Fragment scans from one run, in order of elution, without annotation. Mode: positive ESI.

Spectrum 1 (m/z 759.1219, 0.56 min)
strong (>30%): 622.030 138.092
medium (5-30%): 663.996 623.044 477.978 121.067
weak (<5%): 695.943 668.969 615.777 566.506 564.054 562.953 558.007 555.473 527.992 498.005 494.001 475.997 456.980 432.991 427.988 427.883 311.945 289.940 280.069 270.003 269.939 248.919 247.938 230.737 227.930 218.007 161.946 139.092 122.069 103.054

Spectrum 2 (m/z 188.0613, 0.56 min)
strong (>30%): 181.955 177.021 170.991 163.964 153.955 146.938 145.926 144.101 142.014 128.951 124.966 118.944 113.965 84.083

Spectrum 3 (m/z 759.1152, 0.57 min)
strong (>30%): 622.030 138.092
medium (5-30%): 631.063 623.035 607.826 585.009 540.002 534.889 520.839 487.856 477.985 433.081 361.291 345.962 288.935 287.945 246.921 139.098 121.067
weak (<5%): 679.987 640.029 624.571 595.007 586.884 579.942 558.016 508.574 484.587 475.996 399.905 333.950 320.344 311.000 250.982 202.977 185.951

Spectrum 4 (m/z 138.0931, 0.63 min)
strong (>30%): 121.065
medium (5-30%): 138.090 122.067 118.919
weak (<5%): 103.049 93.072 77.039

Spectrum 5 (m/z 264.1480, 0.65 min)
strong (>30%): 264.145 246.131 200.130
medium (5-30%): 259.010 247.971 247.131 237.058 229.129 228.123 219.142 216.975 214.945 206.098 190.071 183.104 182.119 179.973 177.021 170.095 163.034 146.980 145.067 144.047 129.106 128.105 125.029 108.050 98.093 88.029 87.031

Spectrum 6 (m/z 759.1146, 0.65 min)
strong (>30%): 622.030 138.092
medium (5-30%): 623.032 587.923 540.002 478.000 455.356 122.073 121.066
weak (<5%): 695.985 638.608 624.039 611.873 602.027 558.675 526.530 520.000 506.122 505.347 500.869 498.089 475.992 475.825 458.672 398.977 370.958 349.974 343.101 316.094 292.918 269.981 254.926 242.101 229.960 183.010 181.031

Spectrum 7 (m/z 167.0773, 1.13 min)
strong (>30%): 120.081
medium (5-30%): 121.084 84.961
weak (<5%): 143.997 131.047 107.048 102.970

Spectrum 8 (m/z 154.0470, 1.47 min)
strong (>30%): 154.051
medium (5-30%): 148.563 93.034

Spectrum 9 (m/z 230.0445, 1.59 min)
strong (>30%): 230.042 219.059 202.959 184.133 184.047 184.013 148.088
medium (5-30%): 141.056

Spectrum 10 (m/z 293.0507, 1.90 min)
strong (>30%): 265.059 247.048
medium (5-30%): 293.050 257.180 253.907 249.039 248.050 239.070 221.140 221.071 219.174 207.048 203.059 185.125 183.159 181.041 177.917 177.037 159.032 151.025 133.017 115.009

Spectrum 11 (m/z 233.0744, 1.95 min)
strong (>30%): 231.079 212.944 208.929 204.119 187.002 159.008 100.066

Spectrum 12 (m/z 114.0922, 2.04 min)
strong (>30%): 114.092
medium (5-30%): 100.944 100.039 99.946 97.069

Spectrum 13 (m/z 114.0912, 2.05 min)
strong (>30%): 114.093
medium (5-30%): 90.948
weak (<5%): 108.958 100.938

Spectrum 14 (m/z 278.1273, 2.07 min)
strong (>30%): 259.114
medium (5-30%): 278.128 276.145 273.050 262.135 256.136 255.018 253.146 233.134 233.097 218.039 215.048 213.905 201.050 179.931 174.067 162.050 140.997 136.073 127.009

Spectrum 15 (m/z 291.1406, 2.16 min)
strong (>30%): 291.143 289.087
medium (5-30%): 289.058 285.030 277.084 273.097 267.058 267.024 244.026 239.019 215.090 189.043 173.073 150.967 127.148 101.067
weak (<5%): 289.126 262.020 221.068

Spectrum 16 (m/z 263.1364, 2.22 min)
strong (>30%): 263.136 261.131
weak (<5%): 260.196

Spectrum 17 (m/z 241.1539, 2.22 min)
strong (>30%): 134.089 133.086 89.060
medium (5-30%): 241.157 239.149 204.107 196.127 195.127 191.088 159.006 152.099 91.063 90.062
weak (<5%): 190.086 178.114 151.093 135.092 100.994 91.078 88.873 84.962

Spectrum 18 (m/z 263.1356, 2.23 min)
strong (>30%): 263.135 261.131

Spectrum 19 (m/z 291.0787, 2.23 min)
strong (>30%): 291.081 289.088
medium (5-30%): 282.962 253.124 249.050 247.087 231.086 221.066 219.045 214.034 203.062 179.002 159.034 158.974 158.082 151.030 137.057 118.062
weak (<5%): 289.162 269.022 268.074 266.093 262.889 255.147 251.087 238.927 196.099 187.076 177.046 176.982 143.001

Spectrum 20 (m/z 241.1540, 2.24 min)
strong (>30%): 178.120 134.090 133.084 90.063 89.060
medium (5-30%): 241.153 239.152 205.003 195.127 182.197 178.092 177.113 157.981 152.097 151.100 134.174 134.038 133.920 107.069 91.066 88.917
weak (<5%): 185.997 153.096 135.093 107.048 91.047

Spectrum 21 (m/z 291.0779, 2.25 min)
strong (>30%): 289.089
medium (5-30%): 291.080 231.086 133.018
weak (<5%): 272.057 265.096 247.084 239.094 239.020 233.066 230.114 225.061 222.018 219.026 218.088 205.019 203.056 198.933 195.054 193.020 176.001 151.028 147.007 145.023 115.006

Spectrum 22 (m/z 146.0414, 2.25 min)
strong (>30%): 146.042 133.033 126.044
medium (5-30%): 144.007 142.038 135.050 119.002 117.039 115.009 113.036 104.046 100.990 75.102
weak (<5%): 134.973 118.074 103.039

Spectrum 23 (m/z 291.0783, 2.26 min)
strong (>30%): 291.081 289.089
medium (5-30%): 231.083
weak (<5%): 275.120 265.902 265.096 251.960 249.047 223.914 217.040 201.018 189.046 189.012 181.037 171.096 159.042 115.011 86.103

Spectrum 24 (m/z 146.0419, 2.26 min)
strong (>30%): 146.041 126.045
medium (5-30%): 134.007 133.034 133.013 118.067

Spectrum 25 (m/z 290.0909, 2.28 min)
strong (>30%): 290.093 231.088
medium (5-30%): 274.157 273.090 256.949 253.129 245.947 245.139 233.094 229.136 229.118 227.204 221.071 221.016 218.012 195.052 185.886 159.028 139.146 130.085

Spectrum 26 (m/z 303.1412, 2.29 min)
strong (>30%): 303.143
medium (5-30%): 301.190 301.160 299.083 284.072 279.063 273.128 156.965 129.053 122.102 114.065 103.052
weak (<5%): 256.126 243.088 196.929 122.082 110.060

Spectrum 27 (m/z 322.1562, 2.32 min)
strong (>30%): 303.142
medium (5-30%): 322.155 304.146
weak (<5%): 305.153 186.225

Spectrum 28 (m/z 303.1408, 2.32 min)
strong (>30%): 303.140
medium (5-30%): 299.142
weak (<5%): 286.129 283.145 283.065 280.001 264.046 252.058 237.013 205.126 171.008 159.079 157.131 155.974 153.023 148.075 120.082 74.931

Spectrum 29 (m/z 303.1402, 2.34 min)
strong (>30%): 303.144
weak (<5%): 301.174 301.124 272.955 262.102 242.100 237.016 214.117 199.083 197.074 196.958 159.010 139.074 123.006 116.985 95.085 93.069 81.069

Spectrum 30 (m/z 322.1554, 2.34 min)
strong (>30%): 303.143
medium (5-30%): 322.153 304.141
weak (<5%): 227.104

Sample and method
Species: Homo sapiens
Instrument: maXis impact HD
Sample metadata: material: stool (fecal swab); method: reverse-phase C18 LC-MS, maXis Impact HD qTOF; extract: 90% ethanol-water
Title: American Gut Phase 1 - Metabolomics
